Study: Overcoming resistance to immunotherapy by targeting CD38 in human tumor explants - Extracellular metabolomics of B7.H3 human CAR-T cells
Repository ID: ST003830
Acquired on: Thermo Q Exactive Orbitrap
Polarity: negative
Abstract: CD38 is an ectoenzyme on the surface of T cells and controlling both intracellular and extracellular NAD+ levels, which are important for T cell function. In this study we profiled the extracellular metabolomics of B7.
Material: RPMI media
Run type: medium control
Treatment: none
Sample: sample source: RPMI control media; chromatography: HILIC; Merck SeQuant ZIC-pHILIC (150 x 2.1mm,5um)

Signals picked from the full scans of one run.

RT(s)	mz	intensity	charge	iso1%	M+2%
532	144.066	8.7e5	-	-	-
532	217.114	7.7e5	-	-	-
532	88.988	5.2e5	-	-	-
532	157.014	3.7e5	-	-	-
533	801.834	2.8e6	2	64	-
533	72.943	2.1e6	-	-	-
533	291.071	2.0e6	-	-	-
533	128.040	2.0e6	-	-	-
533	70.946	1.3e6	-	-	-
533	212.020	1.2e6	-	-	-
533	155.059	1.2e6	-	-	-
533	128.031	1.1e6	-	-	-
533	166.039	1.0e6	-	-	-
533	151.026	1.0e6	-	-	-
533	102.019	7.6e5	-	-	-
533	190.039	7.0e5	-	-	-
533	146.045	7.0e5	-	-	-
533	74.940	4.7e5	-	-	-
533	136.051	4.3e5	-	-	-
534	123.061	1.5e6	-	-	-
534	217.015	1.4e6	-	-	-
534	280.049	8.4e5	-	-	-
534	237.061	8.3e5	-	-	-
534	241.029	8.3e5	-	-	-
534	234.062	7.2e5	-	-	-
534	153.030	6.9e5	-	-	-
534	139.051	6.7e5	-	-	-
534	291.083	6.6e5	-	-	-
534	351.121	6.5e5	-	-	-
535	183.006	1.6e6	-	-	-
535	305.051	1.5e6	-	-	-
535	263.096	1.2e6	-	-	-
535	137.035	1.0e6	-	-	-
535	294.069	6.8e5	-	-	-
535	343.089	6.6e5	-	-	-
535	217.065	6.1e5	-	-	-
535	155.035	6.0e5	-	-	-
535	220.037	5.5e5	-	-	-
535	559.132	5.4e5	-	-	-
537	242.079	2.3e6	-	-	-
537	228.993	2.2e6	-	-	-
537	214.950	2.2e6	-	-	-
537	155.011	1.4e6	-	-	-
537	176.056	1.3e6	-	-	-
537	316.026	1.1e6	-	-	-
537	74.025	8.5e5	-	-	-
537	218.039	8.4e5	-	-	-
537	216.945	7.8e5	-	-	-
537	208.985	7.2e5	-	-	-
537	243.050	6.6e5	-	-	-
537	185.003	6.2e5	-	-	-
537	106.022	4.0e5	-	-	-
538	292.072	2.3e6	-	-	-
538	403.081	2.1e6	-	-	-
538	439.148	2.0e6	-	-	-
538	168.024	1.4e6	-	-	-
538	248.069	9.0e5	-	-	-
538	213.017	9.0e5	-	-	-
538	405.079	9.0e5	-	-	-
538	162.077	7.3e5	-	-	-
538	91.740	5.4e5	-	-	-
539	214.049	2.0e6	-	-	-
539	82.954	1.9e6	-	-	-
539	364.056	1.7e6	-	-	-
539	84.009	1.6e6	-	-	-
539	160.061	9.9e5	-	-	-
539	233.066	8.5e5	-	-	-
539	84.951	8.3e5	-	-	-
539	173.045	6.3e5	-	-	-
539	179.019	4.9e5	-	-	-
540	391.088	1.3e6	-	-	-
540	309.063	1.2e6	-	-	-
540	159.066	5.2e5	-	-	-
541	222.998	1.5e6	-	-	-
541	298.114	9.2e5	-	-	-
541	337.105	8.2e5	-	-	-
541	382.103	7.2e5	-	-	-
542	383.100	2.5e6	-	-	-
542	269.013	2.2e6	-	-	-
542	159.030	2.0e6	-	-	-
542	345.104	1.8e6	-	-	-
542	331.088	1.6e6	-	-	-
542	526.126	1.5e6	-	-	-
542	122.061	1.2e6	-	-	-
542	336.062	1.0e6	-	-	-
542	368.088	8.9e5	-	-	-
542	373.044	7.7e5	-	-	-
542	268.017	6.6e5	-	-	-
542	268.067	5.9e5	-	-	-
542	371.099	5.0e5	-	-	-
543	112.051	2.4e6	-	-	-
543	527.122	2.2e6	-	-	-
543	532.156	2.2e6	-	-	-
543	343.041	1.3e6	-	-	-
543	172.061	1.2e6	-	-	-
543	92.047	1.2e6	-	-	-
543	268.103	1.2e6	-	-	-
543	164.071	1.1e6	-	-	-
543	449.076	9.6e5	-	-	-
543	180.066	4.8e5	-	-	-
